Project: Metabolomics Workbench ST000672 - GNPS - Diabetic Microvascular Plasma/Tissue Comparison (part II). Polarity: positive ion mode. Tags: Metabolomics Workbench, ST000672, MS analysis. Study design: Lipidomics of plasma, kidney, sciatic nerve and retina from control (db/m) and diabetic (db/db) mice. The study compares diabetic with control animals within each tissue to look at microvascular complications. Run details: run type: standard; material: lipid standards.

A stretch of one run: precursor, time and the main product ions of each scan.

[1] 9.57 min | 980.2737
980.277  100, 963.725  19, 963.250  2, 655.492  2, 503.105  10,
429.088  12, 415.036  2, 400.984  1, 369.120  1, 355.070  7,
341.018  4, 295.102  1, 291.231  1, 281.050  8, 266.997  1,
221.084  3, 207.032  1, 147.065  1

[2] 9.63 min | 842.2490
842.250  100, 577.117  4, 519.146  4, 504.105  8, 503.104  17,
447.118  9, 446.139  5, 446.121  11, 445.121  23, 431.085  10,
430.095  14, 429.089  32, 373.102  16, 372.103  22, 371.102  88,
357.066  14, 356.069  30, 355.070  93, 343.013  8, 342.021  13,
341.017  33, 299.078  3, 298.078  4, 297.083  20, 283.052  5,
282.053  11, 281.051  46, 268.001  6, 267.001  17, 248.990  3,
224.067  4, 223.064  18, 222.085  3, 221.085  4, 208.038  3,
207.032  10

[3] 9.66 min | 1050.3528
1050.348  100, 999.873  6, 999.819  1, 997.836  3, 997.679  2,
996.435  1, 990.143  3, 983.810  2, 983.758  4, 968.335  1,
937.615  2, 937.572  2, 937.539  1, 842.163  3, 88.113  14

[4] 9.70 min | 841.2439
841.239  100, 824.599  3, 794.561  8, 794.537  3, 793.561  2,
781.482  8, 776.546  8, 764.527  1, 764.503  12, 764.481  1,
763.494  13, 519.130  2, 503.109  13, 446.121  3, 445.119  42,
430.084  4, 429.086  43, 372.120  1, 372.100  9, 371.100  89,
356.077  5, 355.070  100, 342.011  3, 341.017  34, 297.083  17,
282.051  2, 281.052  47, 266.999  18, 223.065  24, 221.082  6,
207.041  1, 207.032  7, 73.047  2

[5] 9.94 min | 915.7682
915.767  100, 577.124  2, 520.138  1, 519.140  3, 504.108  3,
503.106  8, 447.109  1, 446.120  8, 445.119  26, 431.086  2,
430.089  10, 429.088  26, 415.038  2, 373.098  3, 372.102  14,
371.101  53, 357.067  3, 356.070  17, 355.069  62, 342.017  4,
341.018  21, 324.985  1, 298.081  1, 297.083  8, 295.103  1,
283.045  1, 282.052  5, 281.051  23, 268.000  2, 266.999  11,
250.969  1, 224.063  1, 223.064  8, 221.084  3, 207.031  5,
147.065  2

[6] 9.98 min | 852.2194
852.228  100, 835.678  4, 834.681  1, 817.710  1, 817.663  19,
816.665  8, 801.631  11, 800.674  1, 800.643  1, 800.612  4,
792.155  1, 792.078  1, 792.023  1, 787.623  1, 765.617  8,
764.647  1, 764.610  3, 613.891  4, 612.891  8, 611.878  12,
579.505  3, 549.783  10, 548.776  24, 548.370  1, 548.348  2,
547.795  2, 547.765  20, 546.760  1, 295.072  1, 88.115  1

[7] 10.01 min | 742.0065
742.008  100, 659.932  11, 577.853  26, 576.847  1

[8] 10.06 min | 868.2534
868.255  100, 819.538  1, 808.038  1, 807.960  1, 803.495  1,
790.213  1, 784.558  1, 783.627  1, 783.182  1, 745.032  1,
613.913  2, 613.878  3, 612.929  1, 612.888  11, 611.879  16,
610.873  2, 596.862  1, 595.860  1, 595.840  1, 566.808  2,
565.852  1, 565.824  1, 565.803  7, 564.802  23, 563.797  26,
562.812  1, 562.784  1

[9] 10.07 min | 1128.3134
1128.313  100, 1124.709  1, 1111.288  5, 1095.258  1, 651.143  1,
577.125  2, 503.108  6, 489.057  1, 429.089  16, 415.036  2,
400.985  1, 369.122  2, 355.071  15, 341.018  4, 295.103  3,
281.052  6, 266.999  1, 221.085  5, 207.032  1, 147.065  1

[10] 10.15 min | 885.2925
885.287  100, 882.457  1, 614.893  1, 613.890  11, 612.884  25,
611.878  1, 582.836  2, 581.834  24, 580.827  42, 579.821  3

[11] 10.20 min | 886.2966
886.297  100, 883.474  1, 614.894  3, 613.892  30, 612.886  3,
582.840  5, 581.836  56, 580.830  5

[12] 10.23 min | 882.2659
882.269  100, 823.612  2, 822.442  3, 822.394  2, 822.262  1,
822.215  1, 793.535  1, 778.079  1, 763.516  1, 762.493  1,
737.417  1, 732.648  1, 613.903  1, 612.891  5, 611.891  3,
611.875  4, 610.878  11, 609.909  1, 609.866  11, 608.857  1,
582.831  1, 581.841  1, 581.823  3, 581.790  1, 580.866  1,
580.829  7, 580.806  1, 579.819  16, 578.849  1, 578.816  20,
577.814  18, 577.786  2, 576.812  1

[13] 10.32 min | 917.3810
914.418  2, 614.896  7, 613.893  68, 612.886  100, 611.879  12,
610.932  1

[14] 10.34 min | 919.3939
916.420  2, 615.899  10, 614.895  100, 613.892  66, 612.886  6

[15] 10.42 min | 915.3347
915.331  100, 912.409  2, 614.895  3, 613.891  23, 612.884  48,
611.878  65, 610.872  62, 609.866  10

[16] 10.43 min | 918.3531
918.350  100, 915.421  3, 615.895  4, 615.520  1, 614.899  31,
613.891  96, 612.886  31, 611.898  5

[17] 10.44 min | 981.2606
981.262  100, 964.748  3, 964.720  4, 963.756  2, 963.698  2,
945.793  1, 923.308  33, 922.318  1, 922.287  2, 921.295  3,
655.496  1, 634.868  1, 613.905  1, 504.118  1, 429.104  1,
355.063  1, 88.114  3

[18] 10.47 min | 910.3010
910.304  100, 817.494  1, 613.876  1, 612.883  4, 611.878  7,
610.875  8, 609.865  12, 608.860  13, 607.856  15, 606.847  18,
605.842  13, 604.830  1, 580.546  1

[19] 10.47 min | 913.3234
913.321  100, 614.892  1, 613.891  4, 612.885  8, 611.881  14,
610.873  21, 609.867  26, 608.861  21, 607.857  2

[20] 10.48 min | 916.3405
916.340  100, 614.897  2, 613.891  15, 612.886  41, 611.880  43,
610.870  4

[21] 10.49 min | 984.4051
984.401  100, 948.852  6, 924.552  1, 924.534  4, 924.304  23,
923.336  9, 923.314  8, 923.300  13, 880.369  1, 88.112  13

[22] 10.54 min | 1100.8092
1100.815  100, 1065.745  2, 1047.728  6, 1040.718  1, 1040.650  1,
520.139  1, 519.142  4, 504.101  1, 503.108  5, 446.122  5,
445.119  14, 431.076  1, 430.091  4, 429.091  17, 416.037  1,
415.039  1, 373.096  1, 372.100  7, 371.102  28, 369.120  1,
357.070  2, 356.072  5, 355.070  27, 342.020  1, 341.018  9,
297.081  2, 281.051  9, 268.000  1, 267.001  4, 223.064  2,
221.083  2, 207.034  1, 73.050  1

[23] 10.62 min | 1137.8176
1137.824  100, 1120.837  1, 1119.752  1, 1077.769  1, 1060.783  1,
1059.830  2, 519.143  3, 504.107  2, 503.107  6, 447.125  1,
446.119  5, 445.120  17, 431.098  1, 430.090  5, 429.089  17,
415.039  2, 373.100  1, 372.102  6, 371.102  30, 369.124  1,
357.061  1, 356.070  6, 355.071  31, 342.018  2, 341.020  11,
297.084  3, 295.114  1, 282.051  1, 281.052  10, 268.000  1,
266.996  3, 223.065  1, 221.085  2, 207.031  1

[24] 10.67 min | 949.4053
949.402  100, 646.951  2, 645.948  19, 644.942  36, 643.938  3,
614.896  1, 613.892  10, 612.885  17, 611.877  1

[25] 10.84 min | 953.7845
953.775  47, 871.772  100, 601.518  2, 102.129  2

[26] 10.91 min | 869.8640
867.044  1, 582.545  80, 581.542  100, 580.538  54, 579.531  12

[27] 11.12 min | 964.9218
964.925  100, 291.234  1, 88.113  13

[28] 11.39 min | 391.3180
279.160  7, 261.149  2, 167.034  12, 149.024  100, 121.028  2,
113.133  2, 71.087  3, 57.073  2

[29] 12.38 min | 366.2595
366.264  15, 349.295  2, 349.195  2, 349.137  1, 306.083  1,
305.953  1, 279.093  100, 201.045  13, 102.128  2, 88.113  51

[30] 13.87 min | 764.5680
764.573  100, 762.187  1, 663.450  1, 579.534  18, 413.266  1,
184.071  1, 102.129  11, 88.115  1
